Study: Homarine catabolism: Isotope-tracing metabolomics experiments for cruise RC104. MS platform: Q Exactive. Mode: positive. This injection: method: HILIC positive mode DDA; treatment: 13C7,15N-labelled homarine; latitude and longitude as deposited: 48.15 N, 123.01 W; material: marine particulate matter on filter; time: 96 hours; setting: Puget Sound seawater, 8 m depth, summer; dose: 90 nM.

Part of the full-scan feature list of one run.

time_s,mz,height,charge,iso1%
869,827.945,1.9e4,-,-
869,115.059,1.8e4,-,-
869,83.038,1.7e4,-,-
869,579.870,1.6e4,-,-
869,252.021,1.5e4,-,-
869,699.806,1.4e4,-,-
869,347.984,1.2e4,-,-
869,269.926,1.2e4,-,-
869,354.924,1.1e4,-,-
869,650.999,1.1e4,-,-
869,709.493,1.1e4,-,-
869,222.987,1.0e4,-,-
869,263.034,9.9e3,-,-
869,484.960,9.7e3,-,-
869,77.039,9.4e3,-,-
870,880.487,7.9e4,1,83
870,364.014,6.0e4,-,-
870,345.988,5.6e4,-,-
870,95.049,5.5e4,-,-
870,597.958,5.0e4,-,-
870,494.868,4.8e4,-,-
870,204.000,4.7e4,-,-
870,711.987,3.1e4,-,-
870,295.975,2.5e4,-,-
870,824.488,2.2e4,-,-
870,536.504,2.1e4,-,-
870,278.968,2.1e4,-,-
870,464.876,2.0e4,-,-
870,765.993,1.9e4,1,67
870,881.985,1.8e4,-,-
870,296.934,1.6e4,-,-
870,816.948,1.4e4,-,-
870,83.536,1.3e4,-,-
871,293.990,5.6e4,1,29
871,365.019,5.5e4,-,-
871,713.885,4.4e4,-,-
871,482.964,4.2e4,-,-
871,232.999,3.7e4,-,-
871,690.970,3.4e4,-,-
871,335.964,3.0e4,-,-
